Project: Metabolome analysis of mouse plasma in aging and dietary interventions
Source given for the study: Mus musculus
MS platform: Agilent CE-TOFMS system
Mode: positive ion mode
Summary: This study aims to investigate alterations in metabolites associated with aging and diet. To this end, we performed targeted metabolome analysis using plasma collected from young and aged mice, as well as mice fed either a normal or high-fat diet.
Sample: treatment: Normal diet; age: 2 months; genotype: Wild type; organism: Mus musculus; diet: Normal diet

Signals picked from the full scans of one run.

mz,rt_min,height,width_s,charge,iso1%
134.997,7.84,4.2e3,24,-,-
67.257,7.84,2.7e3,5,-,-
66.813,7.85,3.7e3,7,-,-
107.072,7.86,4.0e3,17,-,-
117.010,7.86,2.7e3,5,-,-
66.182,7.88,1.2e4,6,-,-
66.343,7.88,6.2e3,4,-,-
413.331,7.89,3.2e3,5,-,-
74.136,7.91,2.6e3,12,-,-
66.545,7.93,5.0e3,5,-,-
51.105,7.93,2.6e3,24,-,-
297.239,7.94,2.8e3,5,-,-
66.230,7.95,8.0e3,9,-,-
66.258,7.96,7.7e3,9,-,-
117.010,7.96,2.6e3,6,-,-
66.277,7.97,7.5e3,7,-,-
66.474,7.97,5.5e3,6,-,-
66.029,8.01,8.5e3,5,-,-
97.171,8.01,5.9e3,91,-,-
83.149,8.01,3.1e3,26,-,-
67.342,8.01,2.5e3,8,-,-
195.019,8.05,6.8e3,4,-,-
105.003,8.05,5.1e3,3,-,-
237.072,8.05,4.3e3,3,-,-
68.023,8.05,3.9e3,13,-,-
150.018,8.05,3.3e3,4,-,-
66.559,8.06,4.8e3,4,-,-
165.004,8.06,4.3e3,11,-,-
67.304,8.06,2.5e3,4,-,-
600.883,8.09,1.2e4,7,-,-
906.827,8.09,1.1e4,12,1,20
668.872,8.09,9.9e3,6,1,14
974.816,8.09,9.0e3,12,1,17
222.998,8.09,7.4e3,3,-,-
940.820,8.09,6.7e3,11,1,16
804.847,8.09,6.0e3,12,-,-
95.048,8.09,5.8e3,17,-,-
872.843,8.09,5.6e3,11,-,-
532.900,8.09,5.6e3,18,-,-
96.042,8.09,4.9e3,10,-,-
208.986,8.09,4.7e3,3,-,-
139.056,8.09,3.6e3,3,-,-
196.964,8.09,3.5e3,3,-,-
123.004,8.09,3.1e3,17,-,-
929.496,8.09,2.9e3,7,-,-
531.386,8.09,2.8e3,10,-,-
222.964,8.09,2.8e3,3,-,-
210.981,8.09,2.6e3,5,-,-
816.183,8.09,2.6e3,3,-,-
108.986,8.10,1.2e4,17,-,-
252.951,8.10,7.9e3,3,-,-
101.024,8.10,4.6e3,17,-,-
113.023,8.10,4.1e3,4,-,-
236.985,8.10,3.6e3,3,-,-
238.975,8.10,3.0e3,7,-,-
53.000,8.10,2.9e3,14,-,-
476.903,8.10,2.8e3,3,-,-
264.952,8.11,3.7e3,7,-,-
227.085,8.13,5.9e3,8,-,-
73.147,8.15,5.0e3,6,-,-
425.214,8.16,1.2e4,13,-,-
159.972,8.17,3.4e3,15,-,-
281.248,8.19,4.1e3,45,-,-
310.237,8.20,6.6e3,39,-,-
457.353,8.20,4.2e3,91,-,-
113.023,8.20,2.8e3,19,-,-
644.013,8.21,1.1e4,39,-,-
608.875,8.21,2.9e3,27,-,-
253.216,8.23,4.4e3,43,-,-
770.854,8.24,1.0e4,11,-,-
157.191,8.24,3.3e3,7,-,-
668.872,8.25,5.3e3,6,-,-
413.324,8.26,5.7e3,137,1,27
487.359,8.26,4.7e3,91,-,-
295.940,8.26,2.6e3,6,-,-
55.209,8.27,2.5e3,5,-,-
66.183,8.28,7.8e3,11,-,-
325.272,8.29,6.9e3,43,-,-
66.469,8.29,3.5e3,4,-,-
158.089,8.31,6.3e3,43,-,-
153.025,8.33,3.2e3,5,-,-
531.385,8.33,3.0e3,9,1,44
297.239,8.35,5.5e3,50,-,-
426.220,8.35,3.1e3,57,-,-
85.027,8.36,1.3e4,43,-,-
65.949,8.36,6.3e3,5,-,-
65.907,8.36,6.3e3,4,-,-
341.266,8.36,5.2e3,107,-,-
385.292,8.37,3.5e3,75,-,-
311.255,8.39,1.1e4,43,-,-
267.229,8.39,6.1e3,45,-,-
65.991,8.39,6.0e3,6,-,-
153.030,8.39,3.1e3,11,-,-
369.302,8.40,7.1e3,52,-,-
224.957,8.40,2.8e3,7,-,-
64.980,8.40,2.5e3,5,-,-
634.875,8.41,1.0e4,5,-,-
531.393,8.41,2.7e3,9,-,-
101.020,8.43,3.4e3,21,-,-
338.268,8.43,3.1e3,39,-,-
66.319,8.45,5.1e3,5,-,-
443.335,8.46,6.3e3,2200,-,-
101.024,8.47,3.3e3,7,-,-
355.281,8.49,1.0e4,100,-,-
66.728,8.49,3.3e3,7,-,-
225.074,8.51,3.1e3,37,-,-
64.980,8.51,2.9e3,6,-,-
425.213,8.53,1.2e4,31,-,-
66.371,8.54,5.0e3,5,-,-
66.597,8.55,3.8e3,5,-,-
68.016,8.56,4.1e3,4,-,-
65.818,8.58,9.4e3,3,-,-
157.191,8.58,3.4e3,7,-,-
65.897,8.59,8.6e3,7,-,-
66.813,8.59,3.1e3,5,-,-
65.991,8.61,7.8e3,5,-,-
68.072,8.61,2.5e3,9,-,-
429.320,8.64,2.9e3,73,-,-
122.058,8.65,1.0e4,216,1,14
117.017,8.65,5.0e3,35,-,-
245.189,8.65,2.8e3,47,-,-
66.766,8.67,3.6e3,7,-,-
162.991,8.70,3.7e3,16,-,-
83.149,8.70,2.5e3,14,-,-
117.012,8.71,4.8e3,13,-,-
68.017,8.75,4.3e3,7,-,-
385.298,8.75,2.5e3,6,-,-
66.230,8.76,8.2e3,12,-,-
66.507,8.77,5.1e3,6,-,-
97.171,8.78,6.2e3,28,-,-
66.757,8.78,3.7e3,7,-,-
134.997,8.81,5.3e3,17,-,-
65.939,8.83,9.9e3,10,-,-
66.206,8.83,8.6e3,5,-,-
67.309,8.83,2.6e3,5,-,-
66.253,8.84,7.9e3,11,-,-
66.451,8.84,5.6e3,5,-,-
64.979,8.84,2.7e3,6,-,-
51.106,8.84,2.6e3,97,-,-
93.052,8.85,2.5e3,30,-,-
66.629,8.86,4.3e3,7,-,-
151.095,8.86,4.2e3,10,-,-
97.202,8.86,2.6e3,6,-,-
163.048,8.90,3.1e3,5,-,-
101.009,8.91,1.1e4,3,-,-
203.078,8.91,1.0e4,4,-,-
137.032,8.91,1.0e4,5,-,-
166.066,8.91,7.9e3,3,-,-
119.020,8.91,5.1e3,3,-,-
104.005,8.91,3.0e3,3,-,-
87.084,8.91,2.5e3,5,-,-
66.029,8.94,8.5e3,5,-,-
66.427,8.96,5.8e3,4,-,-
87.080,8.98,2.5e3,12,-,-
66.587,8.99,4.6e3,6,-,-
64.016,9.01,4.5e3,21,-,-
66.643,9.01,4.3e3,5,-,-
67.025,9.01,3.2e3,7,-,-
65.949,9.05,9.1e3,3,-,-
162.991,9.05,3.2e3,25,-,-
135.002,9.06,5.4e3,5,-,-
165.059,9.06,3.0e3,8,-,-
84.961,9.06,2.5e3,31,-,-
97.211,9.07,2.6e3,4,-,-
66.662,9.08,4.1e3,7,-,-
67.200,9.08,3.0e3,7,-,-
67.384,9.09,2.6e3,8,-,-
64.980,9.10,2.7e3,3,-,-
68.072,9.10,2.6e3,4,-,-
66.615,9.11,4.7e3,9,-,-
67.162,9.11,3.3e3,4,-,-
267.229,9.13,2.6e3,9,-,-
425.214,9.14,6.5e3,5,-,-
68.022,9.15,4.3e3,13,-,-
66.427,9.16,5.6e3,6,-,-
67.002,9.16,3.2e3,5,-,-
83.149,9.16,2.9e3,17,-,-
425.220,9.18,6.8e3,16,-,-
66.827,9.19,3.8e3,5,-,-
65.818,9.20,1.2e4,7,-,-
385.291,9.20,2.5e3,11,-,-
66.893,9.21,3.4e3,5,-,-
64.980,9.21,2.6e3,3,-,-
134.997,9.26,4.0e3,13,-,-
67.219,9.26,3.0e3,4,-,-
68.019,9.27,3.8e3,4,-,-
65.813,9.29,1.2e4,4,-,-
74.135,9.30,2.7e3,4,-,-
125.039,9.30,2.5e3,39,-,-
93.052,9.31,2.8e3,50,-,-
135.002,9.33,4.1e3,9,-,-
297.239,9.35,2.7e3,6,-,-
107.069,9.37,4.0e3,9,-,-
107.073,9.39,3.9e3,39,-,-
67.162,9.40,3.4e3,4,-,-
67.261,9.43,2.8e3,6,-,-
66.653,9.46,4.2e3,7,-,-
83.149,9.46,2.9e3,7,-,-
267.234,9.46,2.6e3,23,-,-
66.742,9.48,3.8e3,3,-,-
